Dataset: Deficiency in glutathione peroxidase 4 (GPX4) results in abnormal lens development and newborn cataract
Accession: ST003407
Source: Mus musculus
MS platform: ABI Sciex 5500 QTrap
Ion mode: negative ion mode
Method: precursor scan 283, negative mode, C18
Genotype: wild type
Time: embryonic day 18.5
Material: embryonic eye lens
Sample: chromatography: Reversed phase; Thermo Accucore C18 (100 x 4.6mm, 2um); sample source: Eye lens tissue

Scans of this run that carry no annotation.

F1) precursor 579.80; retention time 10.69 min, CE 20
{579.89, 100.0}|{579.44, 85.5}|{562.06, 22.1}|{559.86, 20.6}|{539.84, 21.4}|{499.88, 27.5}|{479.98, 22.9}|{471.89, 27.5}|{435.91, 31.3}|{419.91, 17.6}|{416.00, 21.4}|{406.95, 24.4}|{395.90, 29.0}|{393.96, 33.6}|{375.99, 17.6}|{355.97, 35.1}|{326.95, 18.3}|{298.05, 16.0}

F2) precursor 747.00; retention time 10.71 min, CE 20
{746.86, 100.0}|{728.80, 27.0}|{726.83, 37.0}|{706.79, 47.0}|{646.91, 26.0}|{642.90, 22.0}|{606.90, 32.0}|{582.95, 22.0}|{522.85, 58.0}|{502.98, 25.0}|{476.85, 21.0}|{472.95, 24.0}|{463.15, 36.0}|{458.86, 38.0}|{456.90, 27.0}|{376.96, 21.0}|{334.99, 37.0}|{316.99, 23.0}

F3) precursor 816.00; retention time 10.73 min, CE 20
{815.86, 66.1}|{795.85, 72.6}|{775.85, 38.7}|{735.85, 100.0}|{715.81, 38.7}|{675.81, 38.7}|{655.85, 59.7}|{630.10, 62.9}|{566.00, 29.0}|{558.71, 33.9}|{551.89, 32.3}|{540.05, 29.0}|{521.90, 29.0}|{498.91, 30.6}|{473.95, 33.9}|{471.87, 56.4}|{339.35, 38.7}|{324.90, 33.9}

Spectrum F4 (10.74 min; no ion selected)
{787.25, 40.0}|{559.43, 50.0}|{551.80, 20.0}|{447.31, 70.0}|{426.36, 100.0}

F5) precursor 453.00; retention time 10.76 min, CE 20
{452.92, 100.0}|{432.89, 32.7}|{412.93, 35.0}|{407.74, 7.9}|{407.23, 52.1}|{392.96, 31.3}|{372.94, 27.1}|{368.99, 9.6}|{352.93, 12.7}|{348.97, 13.9}|{347.09, 9.4}|{344.94, 8.3}|{333.02, 13.5}|{328.95, 21.1}|{309.04, 16.0}|{307.01, 8.6}|{304.99, 8.1}|{301.07, 9.1}

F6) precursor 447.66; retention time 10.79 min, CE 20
{447.92, 100.0}|{427.94, 27.6}|{407.95, 29.1}|{387.92, 22.4}|{387.03, 6.7}|{383.93, 8.1}|{367.98, 16.7}|{360.04, 11.0}|{347.98, 13.2}|{344.02, 17.1}|{327.99, 13.1}|{323.96, 10.7}|{320.01, 10.2}|{308.02, 7.4}|{303.94, 17.8}|{301.99, 8.2}|{300.02, 7.7}|{295.92, 7.7}

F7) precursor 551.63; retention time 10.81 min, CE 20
{551.88, 100.0}|{551.38, 67.4}|{531.98, 42.1}|{491.89, 43.2}|{471.91, 16.8}|{463.85, 35.8}|{461.86, 18.9}|{431.95, 17.4}|{427.85, 21.6}|{407.90, 25.8}|{387.98, 21.6}|{383.94, 18.9}|{380.02, 29.5}|{367.96, 20.0}|{364.01, 16.8}|{348.03, 34.7}|{342.01, 17.4}|{326.99, 18.4}

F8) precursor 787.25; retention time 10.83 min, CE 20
{766.76, 61.9}|{687.01, 45.2}|{605.85, 100.0}|{603.05, 50.0}|{584.93, 47.6}|{582.93, 85.7}|{543.01, 47.6}|{532.79, 45.2}|{531.88, 57.1}|{516.90, 85.7}|{506.87, 59.5}|{492.94, 47.6}|{474.89, 78.6}|{406.95, 54.8}|{374.98, 71.4}|{345.10, 71.4}|{305.00, 42.8}|{303.16, 47.6}

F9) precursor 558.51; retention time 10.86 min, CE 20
{558.90, 100.0}|{538.92, 67.1}|{518.90, 41.1}|{498.88, 24.2}|{478.93, 30.9}|{458.89, 19.3}|{452.89, 22.7}|{434.91, 41.1}|{432.98, 25.6}|{414.89, 37.2}|{412.89, 26.1}|{410.90, 22.2}|{396.99, 19.3}|{394.90, 28.0}|{374.94, 26.6}|{365.06, 18.8}|{354.97, 37.2}|{340.97, 21.7}

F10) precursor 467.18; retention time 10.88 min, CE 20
{467.31, 20.4}|{466.91, 100.0}|{446.91, 27.8}|{426.96, 20.9}|{406.95, 37.4}|{386.92, 17.4}|{366.96, 24.8}|{362.96, 14.9}|{360.95, 12.8}|{358.93, 14.2}|{346.98, 18.8}|{345.03, 15.6}|{342.98, 23.6}|{323.01, 79.3}|{313.01, 15.4}|{303.01, 25.9}|{301.03, 13.5}|{265.10, 12.4}

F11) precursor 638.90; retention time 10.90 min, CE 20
{638.89, 100.0}|{618.86, 49.3}|{598.90, 27.5}|{578.87, 29.6}|{558.92, 29.9}|{538.88, 23.5}|{519.05, 22.0}|{494.91, 26.1}|{472.92, 15.1}|{454.89, 24.4}|{434.91, 15.9}|{414.92, 26.4}|{398.91, 15.6}|{394.95, 21.2}|{387.02, 13.6}|{365.00, 15.9}|{363.02, 18.3}|{357.03, 14.8}

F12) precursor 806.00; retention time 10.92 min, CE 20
{805.95, 70.8}|{785.91, 26.2}|{719.30, 21.4}|{637.86, 59.2}|{577.91, 25.2}|{572.87, 28.1}|{541.87, 32.0}|{508.84, 23.3}|{508.17, 21.4}|{493.92, 34.0}|{488.84, 37.9}|{454.90, 26.2}|{428.89, 28.1}|{409.19, 92.2}|{391.17, 100.0}|{341.10, 26.2}|{316.94, 22.3}|{255.21, 47.6}
